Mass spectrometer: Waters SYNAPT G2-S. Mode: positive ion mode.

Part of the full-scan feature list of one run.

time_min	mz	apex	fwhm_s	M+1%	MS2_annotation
1.20	721.5030	4.1e5	13	44
1.20	663.4498	3.1e5	13	41	Tris(2,4-di-tert-butylphenyl)phosphate, C42H63O4P [M+H]+
1.20	701.4061	1.2e5	13	40
1.20	607.3880	3.1e4	13	-
1.20	439.2007	3.0e4	20	-
1.20	495.2630	2.6e4	13	-
1.20	685.4313	2.4e4	13	-
1.20	750.5182	1.1e4	20	-
1.26	430.2412	1.0e4	29	-
1.26	343.0730	8.7e3	17	-
1.26	371.1036	6.8e3	17	-
1.26	399.2458	3.0e3	17	-
1.26	483.1752	2.3e3	32	-
1.26	457.2707	1.7e3	22	-
1.26	133.0641	1.7e3	25	-
1.34	533.3425	1.3e4	13	-
1.34	445.2914	1.2e4	25	-
1.34	561.3737	9.7e3	22	-
1.34	503.3317	9.2e3	29	-
1.34	517.3476	7.6e3	22	-
1.34	401.2645	7.0e3	25	-
1.34	363.3096	6.2e3	32	-
1.34	649.4258	5.8e3	22	-
1.34	567.3272	5.4e3	25	-
1.34	316.3201	5.0e3	13	-
1.34	459.3055	4.2e3	22	-
1.34	707.4703	2.4e3	17	-
1.34	133.0857	2.0e3	22	-
1.34	102.0913	2.0e3	21	-
1.34	283.1746	1.7e3	29	-
1.34	693.4473	1.5e3	29	-
1.34	479.2755	1.4e3	22	-
1.40	621.3961	1.0e4	21	-
1.40	485.3561	9.3e3	13	-
1.40	665.4207	8.7e3	25	-
1.40	577.3688	6.4e3	22	-
1.40	679.4360	5.1e3	24	-
1.40	693.4555	4.8e3	17	-
1.40	635.4091	4.2e3	22	-
1.48	369.3825	2.5e3	24	-
1.54	388.3923	2.8e3	17	-
1.54	341.3527	1.9e3	12	-
1.54	214.2526	1.6e3	34	-
1.54	327.3801	1.5e3	16	-
1.60	332.3300	7.0e5	16	21
1.60	240.2679	1.4e4	16	18
1.60	212.2368	8.9e3	16	-
1.60	119.0852	3.1e3	24	-
1.68	284.3303	1.1e5	17	20
1.68	286.3094	1.7e4	25	-
1.68	762.2071	1.4e3	29	-
1.74	258.2783	2.8e4	17	18
1.74	348.3238	6.6e3	17	-
1.82	230.2474	2.5e5	17	13
1.82	240.2317	2.0e5	13	14
1.82	381.2496	9.7e4	13	19
1.82	268.2628	7.6e4	13	-
1.82	409.2807	3.6e4	13	-
1.82	296.2940	2.3e4	20	-
1.82	365.1552	2.1e4	17	15
1.82	409.1811	2.0e4	17	-
1.82	321.1300	1.8e4	20	-
1.82	453.2070	1.8e4	17	-
1.82	365.2759	1.6e4	13	-
1.82	324.3248	1.4e4	17	-
1.82	437.3120	1.2e4	13	-
1.82	277.1038	1.1e4	20	-
1.82	217.1039	9.7e3	17	-
1.82	465.3423	8.8e3	20	-
1.82	233.0780	5.3e3	20	-
1.82	261.1301	4.6e3	17	-
1.82	349.1819	4.2e3	12	-
1.82	430.3869	3.4e3	24	-
1.82	371.2264	3.0e3	20	-
1.82	608.3819	3.0e3	12	-
1.82	294.2046	2.7e3	17	-
1.82	327.2003	2.3e3	12	-
1.82	133.0857	2.3e3	17	-
1.82	177.1121	1.5e3	25	-
1.88	226.1798	1.7e4	13	-
1.88	209.1532	1.5e4	13	-
1.88	483.2175	1.3e4	17	-
1.88	439.1923	1.1e4	20	-
1.88	423.2181	4.1e3	12	-
1.88	472.3521	2.1e3	29	34
1.88	284.1358	1.5e3	24	-
1.96	395.1660	5.5e3	20	-
1.96	184.1805	1.9e3	20	-
2.02	351.1398	2.4e3	45	-
2.50	610.1811	1.1e4	163	-
2.50	409.2806	4.8e3	57	17
2.50	268.2629	3.1e3	66	-
2.56	483.2174	2.2e3	25	-
2.64	527.2433	2.0e3	20	-
2.64	815.6434	1.4e3	160	58
2.70	381.2499	1.8e4	25	24
2.70	240.2317	1.3e4	29	16
2.70	611.1817	6.3e3	168	-
2.70	343.2955	1.9e3	37	-
2.70	365.2764	1.6e3	12	-
